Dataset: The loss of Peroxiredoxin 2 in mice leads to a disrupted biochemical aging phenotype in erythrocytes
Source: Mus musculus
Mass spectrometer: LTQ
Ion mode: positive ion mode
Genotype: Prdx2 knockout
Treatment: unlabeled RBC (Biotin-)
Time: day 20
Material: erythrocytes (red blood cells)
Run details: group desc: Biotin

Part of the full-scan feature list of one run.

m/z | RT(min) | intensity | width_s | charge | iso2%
627.5 | 4.83 | 1.2e5 | 3 | - | -
749.5 | 4.83 | 1.2e5 | 2 | 1 | -
628.3 | 4.83 | 1.2e5 | 2 | - | -
632.5 | 4.83 | 9.9e4 | 3 | - | -
645.9 | 4.84 | 3.2e5 | 2 | - | -
637.7 | 4.84 | 3.0e5 | 2 | - | -
644.9 | 4.84 | 2.7e5 | 2 | - | -
762.4 | 4.84 | 2.4e5 | 2 | - | -
639.2 | 4.84 | 2.1e5 | 2 | 1 | -
761.5 | 4.84 | 2.0e5 | 2 | - | -
771.3 | 4.84 | 1.5e5 | 1 | - | -
770.3 | 4.84 | 1.2e5 | 2 | - | -
649.4 | 4.84 | 1.1e5 | 2 | - | -
642.0 | 4.84 | 1.1e5 | 2 | - | -
556.2 | 4.84 | 9.7e4 | 2 | - | -
645.1 | 4.85 | 2.8e5 | 3 | - | -
653.2 | 4.85 | 2.3e5 | 2 | - | -
562.0 | 4.85 | 1.7e5 | 3 | - | -
654.3 | 4.85 | 1.7e5 | 2 | - | -
660.5 | 4.85 | 1.6e5 | 4 | - | -
649.7 | 4.85 | 1.5e5 | 2 | - | -
569.1 | 4.85 | 1.5e5 | 3 | - | -
574.5 | 4.85 | 1.2e5 | 2 | - | -
787.8 | 4.85 | 1.2e5 | 2 | 1 | -
656.8 | 4.85 | 1.1e5 | 2 | - | -
563.1 | 4.85 | 1.1e5 | 2 | - | -
650.8 | 4.85 | 1.1e5 | 2 | - | -
643.8 | 4.85 | 1.1e5 | 2 | - | -
666.9 | 4.85 | 2.9e5 | 2 | - | -
674.4 | 4.85 | 2.2e5 | 3 | - | -
660.0 | 4.85 | 2.1e5 | 2 | - | -
580.5 | 4.85 | 1.7e5 | 3 | - | -
668.4 | 4.85 | 1.6e5 | 2 | - | -
661.0 | 4.85 | 1.6e5 | 2 | 1 | 27
665.2 | 4.85 | 1.5e5 | 2 | - | -
581.4 | 4.85 | 1.3e5 | 3 | - | -
671.6 | 4.85 | 1.2e5 | 2 | - | -
670.3 | 4.85 | 1.0e5 | 2 | - | -
682.6 | 4.86 | 1.8e5 | 2 | 1 | -
587.7 | 4.86 | 1.4e5 | 2 | 1 | -
689.1 | 4.86 | 1.4e5 | 2 | 1 | -
599.5 | 4.86 | 1.3e5 | 2 | - | -
675.9 | 4.86 | 1.2e5 | 3 | - | -
594.7 | 4.86 | 1.2e5 | 2 | - | -
681.7 | 4.86 | 9.3e4 | 1 | - | -
600.5 | 4.87 | 1.6e5 | 2 | - | -
606.9 | 4.87 | 1.1e5 | 2 | 1 | -
394.5 | 4.89 | 1.0e5 | 6 | - | -
186.2 | 4.90 | 3.8e5 | 2 | - | -
225.2 | 4.92 | 1.6e5 | 2 | - | -
218.1 | 4.92 | 1.2e5 | 2 | - | -
344.3 | 4.93 | 1.7e5 | 2 | 1 | -
288.3 | 4.94 | 1.5e5 | 2 | 1 | -
542.2 | 4.94 | 9.8e4 | 2 | 1 | -
377.2 | 4.95 | 9.4e4 | 2 | 1 | -
347.0 | 4.97 | 1.4e5 | 2 | - | -
346.1 | 4.97 | 1.0e5 | 2 | - | -
332.2 | 5.01 | 3.4e5 | 2 | 1 | 12
247.9 | 5.04 | 3.1e5 | 2 | 1 | 17
231.0 | 5.04 | 1.5e5 | 2 | - | -
394.5 | 5.04 | 1.2e5 | 3 | - | -
292.0 | 5.04 | 8.3e5 | 2 | 1 | 4
297.2 | 5.04 | 3.0e5 | 2 | 1 | -
372.4 | 5.05 | 1.1e5 | 2 | 1 | -
300.2 | 5.07 | 6.0e5 | 2 | 1 | -
232.0 | 5.07 | 5.9e5 | 2 | 1 | 20
263.9 | 5.07 | 3.9e5 | 2 | 1 | -
269.2 | 5.07 | 2.6e5 | 2 | 1 | -
215.1 | 5.07 | 2.1e5 | 2 | - | -
398.3 | 5.07 | 1.1e5 | 2 | - | -
254.0 | 5.08 | 1.7e5 | 2 | 1 | -
291.2 | 5.08 | 1.4e5 | 2 | - | -
237.2 | 5.08 | 1.2e5 | 3 | - | -
302.3 | 5.09 | 6.9e5 | 2 | 1 | -
424.4 | 5.09 | 1.6e5 | 1 | 1 | -
394.4 | 5.09 | 1.2e5 | 2 | - | -
448.4 | 5.09 | 9.7e4 | 2 | - | -
431.9 | 5.09 | 3.1e6 | 2 | 1 | 6
474.0 | 5.09 | 2.5e5 | 1 | 1 | -
437.2 | 5.10 | 6.5e5 | 2 | 1 | 5
850.8 | 5.10 | 1.9e5 | 1 | 1 | 22
811.0 | 5.10 | 3.2e5 | 2 | 1 | 30
217.1 | 5.10 | 1.1e5 | 3 | - | -
239.2 | 5.10 | 9.5e4 | 2 | - | -
400.4 | 5.11 | 1.3e6 | 2 | 1 | 6
426.4 | 5.12 | 6.8e5 | 2 | 1 | -
417.3 | 5.12 | 3.9e5 | 4 | 1 | -
416.2 | 5.12 | 1.7e5 | 2 | - | -
251.0 | 5.12 | 1.5e5 | 2 | - | -
834.9 | 5.13 | 1.0e5 | 4 | - | -
245.1 | 5.14 | 1.2e6 | 1 | - | -
267.2 | 5.14 | 8.2e5 | 1 | 1 | -
261.4 | 5.14 | 3.7e5 | 2 | - | -
826.6 | 5.14 | 2.4e5 | 2 | 1 | -
805.2 | 5.14 | 1.3e5 | 3 | - | -
825.6 | 5.14 | 9.6e4 | 2 | - | -
435.3 | 5.14 | 9.3e4 | 3 | - | -
824.7 | 5.14 | 9.2e4 | 3 | - | -
262.0 | 5.14 | 3.1e6 | 1 | 1 | 2
684.8 | 5.14 | 2.1e5 | 2 | 1 | 12
